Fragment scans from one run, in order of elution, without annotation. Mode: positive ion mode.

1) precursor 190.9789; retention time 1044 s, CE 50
43.5483  320, 47.1229  338, 53.8214  338, 55.7040  310, 58.8840  306, 62.6668  313, 83.8652  325, 105.9632  1000, 119.5917  303, 126.4168  414

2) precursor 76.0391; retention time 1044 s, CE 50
68.4680  544, 76.0392  1000

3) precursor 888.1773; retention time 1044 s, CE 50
110.0713  1000, 120.0807  415, 129.1027  333, 387.8336  279, 873.8685  316

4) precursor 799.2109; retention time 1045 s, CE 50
641.3411  1000

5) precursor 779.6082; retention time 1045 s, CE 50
636.3467  1000

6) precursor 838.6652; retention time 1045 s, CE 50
110.0713  1000, 129.1020  534, 340.0487  295, 460.9247  337, 533.7977  359, 783.8297  328

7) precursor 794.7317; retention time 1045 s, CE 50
140.8686  756, 207.8137  789, 238.2527  780, 341.7408  778, 375.6646  807, 611.4514  745, 709.2783  1000, 718.9376  885

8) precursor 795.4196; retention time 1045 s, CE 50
90.3412  776, 94.7205  762, 110.0716  1000, 113.5208  693, 164.3912  709, 221.5440  755, 383.7569  749, 459.0048  845

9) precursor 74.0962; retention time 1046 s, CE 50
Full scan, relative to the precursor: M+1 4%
46.0650  110, 74.0963  1000

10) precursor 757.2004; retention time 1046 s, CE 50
621.3568  686, 654.3599  1000

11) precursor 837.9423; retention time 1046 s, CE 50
106.0387  743, 110.0708  1000, 129.1040  967, 529.5566  744, 715.2679  823

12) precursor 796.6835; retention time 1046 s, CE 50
400.1644  412, 538.2362  432, 539.2867  544, 654.3584  1000, 767.4356  712, 793.7305  554

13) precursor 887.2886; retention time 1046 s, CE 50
579.0760  1000

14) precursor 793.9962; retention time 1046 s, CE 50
157.7594  1000, 302.6336  825, 327.4840  926, 615.2810  923

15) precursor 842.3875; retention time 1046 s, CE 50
452.1986  1000

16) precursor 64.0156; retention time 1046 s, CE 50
40.2881  992, 41.1338  938, 42.0418  733, 42.7751  844, 43.5139  837, 43.9200  892, 45.4312  840, 46.5471  931, 48.2930  928, 48.3131  1000, 48.3848  800, 50.0207  968, 53.9716  850, 57.1965  967, 58.0256  801, 58.5926  853, 58.7807  879, 58.9687  882, 59.2441  831, 61.3386  852, 62.4234  816

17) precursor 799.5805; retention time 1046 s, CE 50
421.2993  753, 425.1799  688, 444.5562  664, 455.1350  600, 498.9687  597, 526.9748  606, 551.8057  595, 561.2347  599, 564.7017  613, 625.6327  650, 657.7556  783, 682.5539  615, 683.2781  588, 705.0326  625, 768.4605  601, 778.2968  1000

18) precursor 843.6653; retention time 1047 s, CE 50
654.3648  1000, 693.3823  853

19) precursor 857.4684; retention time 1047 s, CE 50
601.6794  919, 751.4905  810, 751.6870  1000

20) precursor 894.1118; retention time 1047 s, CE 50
1002.1041  888, 1061.7021  771, 1349.2384  1000, 2396.6533  945, 5052.4028  916

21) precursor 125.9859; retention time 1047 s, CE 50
41.3163  762, 41.6830  686, 43.7557  693, 44.9939  758, 74.6716  874, 108.0443  1000

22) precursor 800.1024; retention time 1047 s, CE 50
799.9986  892, 949.4664  803, 977.5842  910, 4346.0898  958, 5355.4258  1000

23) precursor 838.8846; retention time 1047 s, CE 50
110.0709  1000, 145.8815  398, 383.2424  427, 418.4360  431

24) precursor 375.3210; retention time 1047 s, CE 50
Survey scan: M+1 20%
53.8665  995, 56.4949  1000, 129.5023  860, 131.3646  815, 211.3124  998, 228.3118  878

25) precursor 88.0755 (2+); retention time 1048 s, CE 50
42.0339  75, 42.6694  67, 43.0177  231, 44.6922  76, 46.4308  92, 50.7341  70, 70.0650  561, 70.1290  68, 71.0492  129, 88.0756  1000, 112.0358  81

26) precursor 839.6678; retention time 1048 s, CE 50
93.0004  322, 110.0714  1000, 113.9513  350, 129.1025  445, 180.0819  337, 183.2323  325, 465.4606  412

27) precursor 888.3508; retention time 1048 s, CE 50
110.0719  1000, 129.1029  649, 240.2927  686, 286.8002  633

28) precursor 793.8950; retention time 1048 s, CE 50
85.1181  962, 117.1023  930, 175.8749  958, 764.3152  1000

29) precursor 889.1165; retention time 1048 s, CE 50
110.0712  887, 129.1022  1000, 432.2704  428, 534.3338  473, 826.9724  508

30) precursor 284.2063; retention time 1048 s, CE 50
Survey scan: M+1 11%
53.9232  822, 94.1212  821, 133.0010  844, 173.9241  1000, 228.0645  752

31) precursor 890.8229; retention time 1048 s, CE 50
454.2565  200, 524.2549  184, 538.2253  225, 546.2531  202, 553.3083  344, 554.2960  219, 654.3552  1000, 655.3608  341, 656.3611  315, 676.3793  209, 767.4407  726, 768.4195  274, 772.4196  201, 778.4387  217, 795.4402  224, 804.4223  223, 865.2071  263, 866.5049  593

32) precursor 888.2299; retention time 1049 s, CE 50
94.3175  1000, 96.6115  777, 113.2218  870, 129.2523  796, 494.3290  925

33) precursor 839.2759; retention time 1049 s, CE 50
110.0715  1000, 139.3616  524, 158.6793  514, 179.7170  494, 186.3888  548, 205.9907  517

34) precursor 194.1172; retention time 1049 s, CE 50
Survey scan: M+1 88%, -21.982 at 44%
58.0651  322, 107.0493  265, 135.0442  1000, 194.1175  638

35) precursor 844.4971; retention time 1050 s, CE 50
837.8984  1000

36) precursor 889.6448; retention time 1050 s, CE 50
94.0581  256, 99.1841  225, 110.0710  1000, 129.1025  361, 357.6318  224

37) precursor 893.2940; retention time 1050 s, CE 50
689.1276  1000

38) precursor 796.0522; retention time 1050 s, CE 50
110.0714  1000, 120.0813  488, 176.1533  403, 186.9349  399, 408.7729  497

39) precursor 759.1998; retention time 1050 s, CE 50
84.0808  409, 86.0964  503, 110.0714  1000, 120.0806  301, 129.1023  317

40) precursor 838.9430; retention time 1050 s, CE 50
110.0715  1000, 120.0808  462, 121.0959  426, 174.7911  396, 202.2607  374, 315.6660  357, 332.7084  421, 502.2007  342

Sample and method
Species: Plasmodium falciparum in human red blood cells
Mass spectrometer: Thermo Orbitrap Exploris 240
Sample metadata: strain: PfD7-GFP; health: infected; time: 12 h; material: red blood cells; treatment: vehicle (DMSO); chromatography: HILIC; Atlantis Premier BEH Z-HILIC (100 x 2.1mm, 1.7um)
Dataset: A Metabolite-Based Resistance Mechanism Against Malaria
